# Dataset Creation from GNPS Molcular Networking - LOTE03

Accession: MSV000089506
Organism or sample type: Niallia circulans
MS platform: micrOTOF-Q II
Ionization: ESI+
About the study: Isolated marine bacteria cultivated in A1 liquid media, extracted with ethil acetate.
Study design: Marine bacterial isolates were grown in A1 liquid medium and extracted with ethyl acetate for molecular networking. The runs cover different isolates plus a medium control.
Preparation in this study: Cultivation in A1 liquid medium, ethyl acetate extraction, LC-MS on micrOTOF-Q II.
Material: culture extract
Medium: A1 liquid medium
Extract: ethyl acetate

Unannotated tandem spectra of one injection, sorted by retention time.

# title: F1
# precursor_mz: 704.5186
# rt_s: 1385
M/Z        I
273.2367   3
309.1841   5
335.2162   2
353.2095   3
391.2729   2
392.2504   2
393.2567   4
397.2418   3
414.2848   2
441.2613   2
503.3095   2
547.3421   4
687.4826   31
688.4872   19
689.5032   5
702.3432   2
702.5076   2
704.5123   100

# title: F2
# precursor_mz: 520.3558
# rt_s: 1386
M/Z        I
95.0440    12
105.0672   5
111.0401   25
357.2722   8
366.2769   6
371.2586   4
373.2692   3
380.2925   20
381.2905   4
394.3087   15
395.3167   10
396.3157   4
408.3235   3
454.3294   7
467.3195   4
482.3554   15
483.3541   5
518.3370   100

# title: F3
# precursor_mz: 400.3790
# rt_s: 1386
M/Z        I
103.0486   4
105.0676   31
106.0669   12
122.0890   4
311.2930   100
312.2965   24
313.2966   3
398.3628   4
400.3764   76

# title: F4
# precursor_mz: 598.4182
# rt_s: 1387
M/Z        I
97.0189    8
105.0689   9
119.0803   6
319.2609   6
337.2534   23
338.2606   10
355.2673   7
383.2799   35
384.2776   10
401.2847   73
402.2963   15
527.3666   100
528.3742   44
529.3710   9
545.3812   72
546.3911   24
547.3705   8
563.3720   7

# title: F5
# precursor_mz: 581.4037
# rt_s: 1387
M/Z        I
105.0619   4
319.2330   5
337.2551   18
338.2540   6
355.2574   6
493.3653   9
511.3752   100
512.3819   37
513.3851   4
527.3723   10
528.3700   8
529.3863   93
530.3881   35
531.3870   8
546.4016   3
547.4036   9
548.3974   4
565.4107   7

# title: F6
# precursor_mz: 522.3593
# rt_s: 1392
M/Z        I
104.0998   49
105.0655   18
111.0385   13
124.9994   18
317.2172   33
335.2327   71
353.2439   31
354.2513   12
371.2473   23
380.3260   32
415.2823   45
430.2936   19
453.3198   24
471.3557   27
489.3521   22
504.3452   35
519.3327   43
520.3396   100

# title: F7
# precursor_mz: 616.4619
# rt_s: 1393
M/Z        I
283.1755   14
335.2540   9
345.2057   8
371.2197   12
411.2542   14
414.2892   20
415.2895   9
454.2910   9
459.2697   42
460.2898   11
461.2758   13
500.2963   9
597.4201   8
599.4410   88
600.4417   25
601.4338   8
614.4028   14
616.4577   100

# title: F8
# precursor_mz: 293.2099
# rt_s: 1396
M/Z        I
91.0515    16
95.0372    14
99.0894    12
103.0449   9
105.0706   23
107.0551   16
123.0759   8
134.0673   8
137.1711   8
144.0424   12
153.0576   9
275.2523   14
277.2114   43
279.0939   7
279.1958   8
291.1236   15
291.2404   100
293.2078   60

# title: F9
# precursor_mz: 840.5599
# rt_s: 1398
M/Z        I
137.1308   24
276.1451   31
285.2385   37
355.2563   29
386.1469   25
391.2370   27
392.1350   29
401.1799   25
417.2373   41
426.3076   28
427.1641   28
431.3150   28
458.2437   34
471.2361   28
511.3677   24
526.2125   26
652.4384   27
840.5533   100

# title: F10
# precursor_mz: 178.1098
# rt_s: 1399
M/Z        I
103.0488   22
105.0667   100
106.0681   11

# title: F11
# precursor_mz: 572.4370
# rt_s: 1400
M/Z        I
133.0878   7
273.2366   5
309.1832   5
327.2143   3
353.2173   3
371.2298   6
415.2552   31
416.2591   10
423.3169   3
467.3625   4
511.3781   7
555.4057   100
556.4109   32
557.4263   5
572.4338   52

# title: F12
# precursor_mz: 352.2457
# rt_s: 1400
M/Z        I
93.0636    3
103.0553   11
105.0678   100
106.0646   3
108.0401   84
109.1219   4
121.0575   9
122.0874   3
262.2255   4
279.2246   5
289.2011   4
291.1857   3
297.1811   3
301.2122   3
315.2811   4
320.1871   3
335.2851   12
337.1848   4

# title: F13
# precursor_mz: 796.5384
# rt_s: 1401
M/Z        I
135.0903   5
277.2094   5
322.2539   5
353.2382   4
355.2682   3
371.2290   3
373.2754   4
409.2601   4
413.2668   3
426.2333   4
471.2587   4
479.2217   4
607.5900   3
668.3895   5
779.5047   11
780.5458   13
781.5676   3
796.5414   100

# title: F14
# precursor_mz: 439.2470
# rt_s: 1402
M/Z        I
95.0809    29
105.0693   31
109.0411   18
269.1424   19
277.2183   50
285.2379   65
293.2120   24
305.1891   17
357.2297   17
385.2244   20
386.3069   21
391.3546   19
403.2940   33
404.3679   20
405.3191   17
422.2655   21
423.3341   44
437.2759   100

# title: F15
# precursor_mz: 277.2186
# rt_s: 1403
M/Z        I
80.0715    13
92.0481    11
95.0825    19
103.0568   18
105.0626   100
108.0681   5
109.0636   29
110.0439   5
121.0445   7
121.8365   8
133.0758   12
135.0879   11
136.0984   10
137.0983   13
147.9325   3
242.1683   16
259.1319   16
259.2104   11

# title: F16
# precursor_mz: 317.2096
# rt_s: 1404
M/Z        I
93.0601    3
105.0690   6
106.0940   15
107.0824   7
109.0885   8
110.0530   6
111.0624   3
125.0633   3
131.0723   3
204.8352   3
255.2222   5
273.2219   10
274.1174   3
298.2584   8
300.2160   3
301.2026   13
315.2159   7
317.2083   100

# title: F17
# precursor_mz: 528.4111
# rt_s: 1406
M/Z        I
133.0806   10
273.2385   11
283.1722   7
319.2261   4
327.2055   6
371.2255   45
372.2284   9
423.3290   4
467.3572   8
511.3799   100
512.3857   30
513.3786   7
528.4076   29

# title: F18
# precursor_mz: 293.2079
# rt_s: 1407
M/Z        I
91.0477    19
93.0629    6
95.0673    5
99.0756    4
102.0675   4
105.0671   22
107.0787   12
109.0651   6
109.1124   7
121.0986   9
161.0955   6
259.2093   7
263.0739   4
276.2096   4
277.2174   95
278.2018   5
291.2548   10
293.2056   100

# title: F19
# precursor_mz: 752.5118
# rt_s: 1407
M/Z        I
277.2149   6
285.2403   8
293.2065   7
317.2042   6
319.2233   4
321.2574   4
355.2499   4
367.2020   4
393.2533   4
439.2377   3
479.2306   20
480.2395   11
481.2886   6
483.3340   5
563.5118   4
735.4796   22
736.5011   8
752.5081   100

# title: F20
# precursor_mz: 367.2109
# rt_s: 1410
M/Z        I
103.0550   6
105.0657   100
106.0620   4
122.0948   5
349.2867   8
365.2284   5
367.2113   58

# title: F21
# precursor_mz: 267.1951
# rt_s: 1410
M/Z        I
95.0893    22
98.0565    28
98.9784    100
104.0195   26
105.0678   26
107.0844   22
116.9706   23
147.0803   27
154.0724   23
255.0791   20

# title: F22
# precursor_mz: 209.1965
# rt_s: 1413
M/Z        I
93.0639    3
98.0554    8
103.0501   29
103.1195   3
104.0534   41
105.0664   79
106.0691   100
107.0708   14
109.0446   3
109.0952   3
110.0651   3
115.0523   20
122.0944   4
123.1046   8
125.0569   3
140.0720   3

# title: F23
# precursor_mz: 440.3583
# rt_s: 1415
M/Z        I
105.0667   7
133.0853   10
273.2430   5
283.1750   56
284.1814   7
285.2363   4
293.2110   16
294.2144   5
335.2740   8
379.3065   9
423.3270   100
424.3363   18
425.3407   4

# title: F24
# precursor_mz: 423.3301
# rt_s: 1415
M/Z        I
91.0506    28
123.0444   19
124.0356   29
268.1999   21
283.1830   23
293.2092   20
305.1082   18
309.2516   46
335.2096   27
337.2601   20
355.2672   100
370.2782   19
373.2743   88
374.2677   23
387.2878   26
389.2424   21
405.2802   35
421.2436   61

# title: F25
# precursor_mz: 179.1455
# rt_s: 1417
M/Z        I
103.0487   19
105.0660   100
106.0659   16
122.0936   3

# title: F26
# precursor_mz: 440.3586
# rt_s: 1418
M/Z        I
133.0850   10
273.2392   6
283.1743   49
284.1729   7
335.2738   4
379.3032   9
423.3309   100
424.3322   24
425.3347   6

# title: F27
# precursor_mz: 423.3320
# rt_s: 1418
M/Z        I
105.0404   22
108.0416   20
124.0399   23
135.9111   20
283.1735   62
289.1488   21
298.2868   20
319.1238   20
335.2103   19
355.2675   32
356.1192   20
362.2631   26
371.2487   26
379.3073   32
385.2582   20
405.3309   35
406.3317   23
421.2655   100

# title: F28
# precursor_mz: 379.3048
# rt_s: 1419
M/Z        I
91.0476    35
102.1264   28
103.0614   36
105.0685   85
121.0549   32
125.0006   21
149.1257   24
291.1717   26
313.1742   29
314.2515   28
317.2257   29
328.2380   23
335.2650   46
336.2954   24
345.2076   26
359.2550   37
362.2463   37
377.2415   100

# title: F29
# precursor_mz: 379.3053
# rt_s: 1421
M/Z        I
105.0705   29
133.0794   17
143.0887   21
151.0926   22
159.0677   21
277.2267   20
298.2640   18
300.1755   18
305.2277   19
313.1542   24
319.0702   20
333.1763   21
333.3117   42
335.2766   39
361.2385   23
363.2428   21
364.2721   19
377.2441   100

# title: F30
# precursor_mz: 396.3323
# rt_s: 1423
M/Z        I
103.0493   10
105.0669   100
106.0686   7
122.0950   7
133.0876   11
335.2744   6
379.3019   80
380.3064   15

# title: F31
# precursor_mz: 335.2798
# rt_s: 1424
M/Z        I
98.1046    30
105.0265   30
105.8893   41
108.1021   33
109.0838   35
261.1792   85
275.2088   33
283.1780   36
283.2600   39
291.1672   30
300.1571   32
301.3408   50
303.2262   30
309.8661   30
317.2323   72
318.0193   41
319.2022   52
333.1909   100

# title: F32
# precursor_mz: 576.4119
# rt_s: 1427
M/Z        I
107.0782   4
119.0466   4
121.0559   5
277.2160   22
278.2171   5
299.1828   3
315.1711   4
321.2387   18
355.2552   4
359.1983   6
403.2439   4
447.2567   47
448.2672   10
515.3587   4
559.3834   100
560.3841   36
561.3859   7
576.4055   76

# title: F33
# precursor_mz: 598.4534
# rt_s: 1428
M/Z        I
115.0729   14
157.1280   14
291.2054   12
295.2239   12
305.1868   12
309.2001   10
311.2926   100
312.2997   15
349.2643   11
355.2719   20
415.2963   16
425.3024   12
527.3776   10
547.3232   13
581.4207   53
582.4395   21
583.4201   13
596.3699   24

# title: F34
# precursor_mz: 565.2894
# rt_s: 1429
M/Z        I
105.0706   4
107.0816   5
285.2635   3
293.2005   4
345.1278   3
355.2795   3
357.2772   5
359.1920   4
359.2779   4
414.2929   5
452.1866   3
514.3961   10
515.3945   4
544.3008   5
545.3239   3
562.3310   8
563.3430   11
565.2952   100

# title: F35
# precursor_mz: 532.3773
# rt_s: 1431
M/Z        I
107.0750   5
121.0675   6
277.2123   24
278.2148   8
315.1868   6
321.2386   16
322.2398   3
359.2067   6
403.2331   74
404.2277   20
405.2501   4
515.3531   100
516.3524   29
517.3570   10
532.3793   35

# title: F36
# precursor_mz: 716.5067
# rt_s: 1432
M/Z        I
101.0549   100
105.0632   10
275.1927   10
351.2530   10
363.3052   13
365.2326   17
375.2321   17
376.1603   10
391.2650   12
414.2834   14
423.2763   25
443.2853   18
577.5043   18
699.4745   30
700.4883   24
713.4388   10
714.4448   13
714.5391   12

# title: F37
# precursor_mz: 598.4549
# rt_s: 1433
M/Z        I
99.0712    7
117.0864   8
157.1259   10
273.2056   10
291.2144   19
309.2288   12
331.2492   10
335.2330   7
343.1999   11
355.2790   14
356.2584   7
367.2769   14
407.3040   8
425.3073   7
581.4236   61
582.4132   29
596.3913   11
598.4478   100

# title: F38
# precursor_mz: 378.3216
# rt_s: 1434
M/Z        I
97.0405    31
103.0462   29
105.0610   62
145.1167   100
278.2179   33
292.2094   26
299.1538   36
303.1988   29
331.2443   28
332.0693   25
339.1428   24
342.2724   24
348.1421   62
360.1595   27
361.2848   69
376.1599   25
376.2474   34
376.3562   29

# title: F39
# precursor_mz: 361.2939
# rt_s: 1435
M/Z        I
92.0541    4
95.0797    5
105.0296   51
107.0800   4
117.1271   3
257.1918   3
275.1938   33
276.2093   5
293.2061   100
294.2099   12
295.2148   11
311.2200   6
324.2571   3
342.0901   17
343.0909   3

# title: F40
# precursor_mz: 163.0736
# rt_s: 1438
M/Z        I
103.0518   15
105.0663   100
106.0688   10

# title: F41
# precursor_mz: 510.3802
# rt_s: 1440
M/Z        I
105.0688   5
317.2109   9
337.2431   4
355.2603   100
356.2609   28
357.2751   22
358.2881   6
373.2745   16
374.2732   4
457.3352   6
507.3387   3
508.3337   6

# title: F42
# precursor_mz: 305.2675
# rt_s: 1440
M/Z        I
68.0870    12
100.0646   21
105.0588   100
113.0807   16
118.0685   19
119.0749   23
144.0385   28
253.1856   19
260.1906   36
262.9534   27
263.2033   11
267.8655   14
268.1445   22
271.0322   12
277.2590   14
286.2559   10
289.2415   15
290.1608   22

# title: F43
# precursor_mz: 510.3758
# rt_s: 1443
M/Z        I
102.0528   3
105.0645   6
107.0803   7
119.0806   4
317.2090   8
319.2294   5
320.2437   3
355.2597   100
356.2651   35
357.2699   27
358.2696   4
373.2722   17
457.3191   6
508.3313   5

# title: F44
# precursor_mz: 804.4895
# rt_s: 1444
M/Z        I
105.0672   100
106.0676   43
347.1992   28
352.2027   32
355.2657   31
363.2345   37
373.2139   35
443.2984   31
445.2585   54
450.3115   44
476.3656   27
479.2235   38
509.3173   30
510.3363   37
787.4397   39
788.4629   85
789.5099   38
804.4908   93

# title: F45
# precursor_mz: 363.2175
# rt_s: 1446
M/Z        I
101.0501   7
102.0567   3
104.9986   20
111.0424   4
129.0486   4
269.1044   3
293.2008   3
309.1826   4
347.2470   6
361.2323   100

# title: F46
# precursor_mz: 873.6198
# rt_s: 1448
M/Z        I
319.2314   12
320.2346   10
337.2475   45
338.2587   35
339.2458   16
355.2635   16
356.2645   25
412.2814   68
413.2895   100
414.2934   38
470.3073   11
821.5582   9
822.5581   14
839.5834   12
840.6024   12
857.5954   93
858.6033   94
859.6176   14

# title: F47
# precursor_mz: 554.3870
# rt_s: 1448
M/Z        I
105.0675   34
106.0683   5
297.2080   4
321.2590   6
322.2499   4
339.2699   25
340.2605   7
347.1762   3
396.2791   3
399.2957   3
441.3413   3
518.3592   100
519.3605   37
520.3641   7
536.3987   4
537.3641   4
552.3718   7

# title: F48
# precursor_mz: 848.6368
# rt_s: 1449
M/Z        I
97.0970    28
117.0876   59
291.2063   28
317.9813   26
321.2654   49
330.1760   29
350.2707   43
409.2838   49
421.3027   38
447.2759   35
465.1850   37
479.1955   26
583.4286   35
831.5626   27
832.4404   30
832.6179   57
834.5817   39
848.6268   100

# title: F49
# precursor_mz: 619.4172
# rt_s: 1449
M/Z        I
265.2486   3
285.2506   3
321.2396   4
322.2339   3
347.1729   3
348.1743   3
351.2385   6
355.2603   4
387.1510   3
414.2986   3
415.3176   3
485.2581   3
504.2501   3
603.4117   6
605.3844   3
616.4772   3
617.3956   6
619.4109   100

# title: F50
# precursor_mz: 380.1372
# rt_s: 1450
M/Z        I
105.0668   47
107.0904   2
122.0858   2
292.1003   4
293.1101   30
294.0940   5
308.1384   3
309.1142   3
311.2773   13
318.0867   3
319.1212   5
320.1180   26
321.1173   7
329.2913   7
348.1212   3
361.2510   4
378.2450   4
380.1380   100

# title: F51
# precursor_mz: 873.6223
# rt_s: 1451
M/Z        I
304.1923   5
319.2462   13
320.2402   15
337.2526   28
338.2491   40
339.2551   12
355.2633   10
356.2591   9
412.2805   57
413.2850   79
414.2942   24
470.2858   6
821.5773   12
839.5865   14
840.5684   14
857.5936   88
858.5947   100
859.5972   26

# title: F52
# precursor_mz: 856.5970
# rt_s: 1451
M/Z        I
295.2433   23
319.2382   30
320.2409   52
337.2471   73
338.2487   68
355.2437   34
412.2795   100
413.2885   78
414.2964   45
449.3121   22
460.2459   30
785.5554   24
786.5493   29
803.5754   31
821.5750   28
822.5907   26
839.5892   75
840.5999   50

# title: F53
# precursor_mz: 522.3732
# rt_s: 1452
M/Z        I
105.0644   38
107.0841   100
133.0850   31
287.2693   44
293.1816   49
317.2023   56
319.2163   45
353.2225   46
355.2654   54
357.2774   52
358.0873   41
358.2663   31
360.1999   33
469.3380   38
471.3494   55
503.3199   42
519.3157   34
520.3869   35

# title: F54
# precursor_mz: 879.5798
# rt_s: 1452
M/Z        I
265.1009   87
281.0707   96
298.0656   79
300.1427   91
306.0500   92
309.3642   81
320.2398   81
343.3241   91
372.2007   91
425.2406   91
428.3018   85
438.2312   98
471.2820   100
483.1797   100
487.3005   85
567.3356   100
856.1530   98
864.5515   94

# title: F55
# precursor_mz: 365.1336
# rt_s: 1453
M/Z        I
99.0348    3
105.0648   10
111.0446   12
113.0522   5
155.0727   6
266.2263   4
273.1662   13
295.1529   3
303.1714   4
313.1730   4
331.1711   5
345.2047   3
347.2270   5
349.1790   9
349.2935   7
351.2841   4
363.3275   3
365.1353   100

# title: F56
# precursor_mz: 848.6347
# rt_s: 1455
M/Z        I
291.2231   36
299.2658   36
349.2628   30
407.3087   28
408.3112   21
421.2169   81
422.2271   18
450.2959   18
451.2888   36
452.2515   17
465.3541   19
523.3428   17
524.3962   23
534.2194   19
831.6176   31
832.5883   51
833.6193   21
848.6431   100

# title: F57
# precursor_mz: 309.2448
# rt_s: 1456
M/Z        I
95.0796    44
103.0577   79
105.0811   100
108.0759   34
133.1092   44
167.1017   44
257.1904   35
261.2296   32
270.3129   32
273.1862   56
274.1935   33
279.0956   44
289.2072   31
290.1111   53
290.2091   66
292.1913   32
293.1083   56
293.2384   47

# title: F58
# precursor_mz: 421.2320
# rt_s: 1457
M/Z        I
95.0884    1
275.2049   1
293.1642   1
321.1422   16
322.1537   2
359.2369   1
364.1578   1
369.2666   1
378.1049   1
378.2891   1
384.2883   1
385.2140   1
402.2577   2
403.2680   1
405.2596   1
419.3068   2
419.4519   1
421.2291   100

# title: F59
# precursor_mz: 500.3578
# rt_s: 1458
M/Z        I
105.0670   100
110.0503   8
122.0954   12
123.0718   8
133.0865   9
277.2155   100
278.2032   7
283.1821   7
285.2386   21
287.2421   7
295.2245   22
309.2207   9
376.2212   8
397.2357   7
439.2411   9
441.3057   8
498.3294   8
500.3530   16

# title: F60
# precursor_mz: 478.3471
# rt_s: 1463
M/Z        I
85.0988    19
133.0860   100
275.1938   31
304.9645   20
306.2754   86
307.1868   28
309.1947   43
311.2068   26
317.2095   65
318.2410   24
345.1910   31
398.2399   23
405.2026   47
407.2702   24
441.3163   26
443.2526   23
458.3267   27
476.3384   36

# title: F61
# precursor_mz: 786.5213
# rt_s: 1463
M/Z        I
97.0236    8
99.0384    6
317.2069   7
339.2542   6
345.2260   6
411.3111   6
429.3172   32
430.2972   6
492.2576   8
493.3104   21
494.2974   6
495.3167   15
617.5412   8
618.5479   11
769.4763   45
770.4977   40
771.4984   24
786.5156   100

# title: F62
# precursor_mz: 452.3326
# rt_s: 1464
M/Z        I
95.0774    3
105.0671   15
109.0955   4
121.0976   4
317.2107   5
339.2383   7
357.2763   100
358.2837   27
450.3397   5

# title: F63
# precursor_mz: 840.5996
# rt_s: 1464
M/Z        I
317.2046   21
321.2520   23
322.2680   25
339.2649   39
340.2793   44
355.2700   100
356.2607   63
407.2402   28
414.3027   92
415.2960   56
421.2251   26
433.3116   27
471.2326   22
531.3184   23
546.3525   25
547.3175   33
549.2931   26
823.6048   41

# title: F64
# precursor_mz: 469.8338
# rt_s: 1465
M/Z        I
105.0630   36
107.0889   24
130.0722   25
277.2251   70
278.2278   37
280.1356   24
283.1768   31
295.2296   84
309.1943   32
317.2157   41
323.2073   32
355.1642   24
407.2680   30
415.3030   34
435.3061   32
453.4124   30
467.2891   100
468.3184   63

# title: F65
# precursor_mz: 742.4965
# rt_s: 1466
M/Z        I
277.2077   5
317.2158   6
335.2162   7
339.1938   6
353.2176   8
355.2635   8
356.2565   7
413.2633   7
444.2648   6
445.2300   9
449.2709   8
551.5082   11
552.4837   5
725.4639   65
726.4756   21
727.4745   11
740.4779   13
742.4897   100

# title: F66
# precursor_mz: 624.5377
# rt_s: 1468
M/Z        I
105.0636   17
273.1479   20
317.1924   12
320.2463   9
325.2629   8
329.2016   10
331.2173   8
355.2582   9
356.1964   7
367.2837   8
380.3233   100
381.3278   24
403.2366   9
440.3430   7
507.2691   14
590.3378   7
621.3648   12
622.4478   36

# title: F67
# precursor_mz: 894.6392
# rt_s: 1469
M/Z        I
131.0598   47
312.1533   49
316.1266   47
353.2205   48
419.1966   77
426.2017   55
440.2613   68
450.3302   52
484.1057   47
490.2648   48
514.2691   47
524.2950   56
591.0593   90
599.3329   100
601.5397   57
768.2676   47
783.4621   53
879.5940   49

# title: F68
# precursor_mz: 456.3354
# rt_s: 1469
M/Z        I
98.9688    9
105.0659   23
277.2026   13
283.1644   12
285.2348   100
286.2448   11
287.2577   16
293.1974   21
295.2248   25
296.2169   13
309.1908   15
316.1773   11
319.2232   11
320.2794   20
321.2382   10
339.3110   27
405.2892   15
440.3168   12

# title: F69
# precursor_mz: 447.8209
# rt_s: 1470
M/Z        I
105.0619   30
107.0763   11
116.0655   12
119.0827   12
122.0844   11
275.2024   12
277.1782   17
285.2645   11
357.2456   16
372.1898   14
385.3389   11
395.2894   11
397.3091   100
412.2694   12
414.2957   22
416.2623   17
445.2672   20
446.2690   17

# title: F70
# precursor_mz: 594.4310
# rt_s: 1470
M/Z        I
105.0686   9
119.0782   7
293.2099   6
337.2542   10
355.2628   100
356.2687   26
357.2555   8
373.2747   10
458.3019   6
525.3864   56
526.3983   15
541.3795   27
542.4042   13
543.4046   34
544.4045   15
591.3464   18
592.3600   22
594.4289   23

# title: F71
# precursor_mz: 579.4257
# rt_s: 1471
M/Z        I
95.0757    9
277.2123   9
309.1482   12
319.2314   11
337.2422   21
355.2596   64
356.2796   13
373.2692   23
385.1975   10
465.3131   10
507.3716   9
525.3898   100
526.3922   39
527.3611   13
543.4000   40
544.4125   10
576.3599   12
577.3578   18

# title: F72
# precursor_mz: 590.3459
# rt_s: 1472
M/Z        I
280.0981   1
293.2169   2
317.2189   1
319.2143   2
355.2645   2
414.2979   2
415.3057   5
416.3000   5
417.3145   2
454.2889   16
455.3066   5
456.2837   2
459.4008   1
541.4161   1
552.3788   2
587.3614   1
588.4457   2
590.3440   100

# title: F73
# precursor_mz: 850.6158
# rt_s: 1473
M/Z        I
265.1624   13
269.0418   13
299.2831   15
324.1144   11
362.9034   11
407.2424   14
445.2982   10
453.3423   11
470.2767   13
481.2314   11
550.4844   14
584.2226   11
585.3653   10
833.6029   12
834.5685   62
835.5839   21
836.6122   19
850.6105   100

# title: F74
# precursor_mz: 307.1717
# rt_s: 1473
M/Z        I
97.1087    15
101.0152   20
103.0740   23
105.0606   76
106.0697   14
110.9801   16
146.0938   20
255.1898   16
261.1711   24
264.9441   15
272.2092   23
279.0623   19
279.1753   17
280.2194   46
289.1708   15
290.2057   100
291.2288   35
292.1116   16
